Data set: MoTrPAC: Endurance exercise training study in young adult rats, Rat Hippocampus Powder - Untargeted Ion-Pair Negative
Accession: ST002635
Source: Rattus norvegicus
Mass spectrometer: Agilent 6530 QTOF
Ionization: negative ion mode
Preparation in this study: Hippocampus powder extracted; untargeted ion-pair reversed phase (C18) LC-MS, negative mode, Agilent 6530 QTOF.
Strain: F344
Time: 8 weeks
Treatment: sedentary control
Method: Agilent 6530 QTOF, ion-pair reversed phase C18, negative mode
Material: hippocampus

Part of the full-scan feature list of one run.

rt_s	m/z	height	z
62	680.986	5.6e4	-
62	583.005	3.8e4	-
62	860.973	3.5e4	-
62	958.954	2.9e4	-
62	698.960	2.6e4	-
62	942.979	1.8e4	-
62	844.999	1.8e4	-
62	485.024	1.6e4	-
62	682.985	1.5e4	-
62	740.996	1.1e4	-
62	756.971	9.4e3	-
62	944.978	7.8e3	-
62	763.994	7.2e3	-
62	585.003	7.1e3	-
63	616.953	2.5e4	-
63	600.978	1.7e4	1
63	879.949	5.1e3	-
66	772.961	6.4e3	-
66	201.038	4.5e3	-
67	712.948	1.3e5	1
67	614.965	1.2e5	1
67	696.973	1.2e5	1
67	794.956	1.2e5	1
67	141.025	1.0e5	1
67	810.930	1.0e5	1
67	598.990	9.0e4	1
67	892.939	8.6e4	1
67	630.940	8.3e4	1
67	778.981	7.8e4	1
67	516.982	7.2e4	1
67	876.964	7.2e4	1
67	728.923	7.1e4	1
67	974.947	6.5e4	1
67	990.922	6.4e4	1
67	418.999	6.3e4	1
67	680.998	6.3e4	1
67	908.914	6.2e4	1
67	532.957	5.9e4	1
67	434.974	5.8e4	1
67	826.906	5.2e4	1
67	1072.929	4.9e4	1
67	501.007	4.4e4	1
67	1088.904	4.3e4	1
67	1006.897	4.1e4	1
67	336.991	4.0e4	1
67	958.971	4.0e4	1
67	583.015	4.0e4	1
67	157.000	3.9e4	-
67	1056.954	3.9e4	1
67	321.017	3.8e4	1
67	860.989	3.6e4	1
67	1170.912	3.5e4	1
67	403.024	3.3e4	1
67	1154.935	3.0e4	1
67	924.887	2.7e4	1
67	1186.888	2.6e4	1
67	646.915	2.4e4	1
67	1104.879	2.3e4	1
67	450.949	2.3e4	1
67	548.932	2.0e4	1
67	744.898	1.9e4	1
67	239.009	1.9e4	-
67	1040.975	1.9e4	1
67	352.966	1.8e4	-
67	942.996	1.8e4	-
67	305.042	1.7e4	-
67	1022.871	1.7e4	1
67	223.033	1.5e4	-
67	59.018	1.3e4	-
67	842.881	1.1e4	1
67	1122.980	9.9e3	1
67	814.928	9.9e3	1
67	912.908	9.2e3	1
67	1010.893	8.7e3	-
67	1130.909	8.6e3	1
67	1120.854	8.3e3	-
67	1174.913	8.3e3	1
67	716.947	8.3e3	-
67	1179.906	8.1e3	-
67	798.954	7.9e3	1
67	830.904	7.7e3	-
67	732.921	6.8e3	-
67	1122.852	6.6e3	-
67	1108.883	6.6e3	1
67	1032.925	6.5e3	1
67	1024.926	6.5e3	-
67	1081.920	5.8e3	2
67	928.886	5.4e3	-
67	1196.930	5.3e3	1
67	700.972	5.2e3	-
67	1162.923	5.1e3	-
67	847.013	5.1e3	-
67	940.864	5.0e3	-
67	1121.918	5.0e3	2
67	1113.933	4.9e3	2
67	1131.411	4.8e3	2
67	782.979	4.7e3	-
67	1023.935	4.7e3	-
67	1097.892	4.6e3	-
67	1137.900	4.6e3	-
67	1026.872	4.5e3	-
67	1123.916	4.5e3	-
68	763.006	3.3e4	1
68	1138.960	1.9e4	1
68	567.040	8.6e3	-
68	254.983	4.6e3	-
69	1024.999	1.0e4	-
69	1107.004	5.3e3	-
70	927.017	8.8e3	1
70	829.033	7.7e3	-
73	145.062	4.0e4	1
73	325.126	5.1e3	-
74	402.165	2.3e4	1
74	214.049	1.1e4	-
74	471.152	7.0e3	-
74	659.268	5.8e3	-
75	381.110	5.4e4	1
75	756.154	3.7e4	1
75	839.123	1.5e4	-
75	589.093	1.4e4	-
75	971.209	1.1e4	-
75	721.179	7.9e3	-
76	499.052	4.8e4	1
76	631.139	3.9e4	-
76	874.096	3.4e4	-
76	749.081	3.4e4	1
76	881.167	3.1e4	-
76	624.067	2.9e4	-
76	1006.183	2.6e4	-
76	506.124	1.7e4	-
76	374.037	4.8e3	-
77	249.022	8.5e4	1
77	630.121	4.2e4	-
77	505.107	4.1e4	-
77	637.192	2.6e4	-
77	755.136	2.4e4	-
77	887.221	2.3e4	-
77	762.207	2.2e4	-
77	761.191	1.5e4	-
77	720.163	9.7e3	-
77	1148.344	8.4e3	-
77	79.958	7.9e3	-
77	595.148	6.4e3	-
78	124.008	8.6e4	1
78	636.176	3.7e4	-
78	511.162	3.6e4	1
78	892.260	2.1e4	1
78	898.315	1.9e4	1
78	1160.454	1.7e4	1
78	767.246	1.4e4	-
78	768.262	1.2e4	-
78	380.092	1.2e4	-
78	643.249	1.1e4	1
78	1154.399	1.0e4	-
78	1029.384	6.2e3	1
78	339.064	6.2e3	-
78	1024.342	5.8e3	-
79	386.147	2.5e4	-
79	773.301	2.3e4	1
79	904.370	1.9e4	-
79	905.384	1.7e4	1
79	1166.508	1.3e4	1
79	387.164	1.1e4	-
79	1035.439	9.4e3	1
79	642.231	8.6e3	-
80	779.356	1.4e5	1
80	1172.564	6.2e4	1
80	648.286	3.6e4	1
80	1178.618	2.7e4	1
80	654.341	2.4e4	1
80	785.410	2.4e4	1
80	517.217	2.3e4	1
80	392.202	1.9e4	1
80	130.063	1.9e4	-
80	523.272	1.4e4	1
80	255.077	1.3e4	-
80	910.424	1.3e4	1
80	88.041	9.9e3	-
80	261.132	9.3e3	-
80	916.480	8.8e3	1
80	1047.550	4.7e3	-
80	1041.494	4.7e3	1
81	851.401	6.9e3	1
83	569.212	5.4e3	-
84	575.268	5.2e3	-
84	307.074	4.5e3	-
85	585.217	9.5e3	-
85	595.167	7.4e3	1
85	726.236	6.4e3	1
85	637.212	4.5e3	-
86	281.031	1.9e4	1
86	140.012	1.2e4	-
86	736.186	1.0e4	1
86	323.078	8.3e3	-
86	877.205	6.7e3	1
86	778.232	4.8e3	1
86	919.252	4.6e3	1
87	464.097	1.4e4	1
90	788.182	6.3e3	-
91	605.116	1.3e4	1
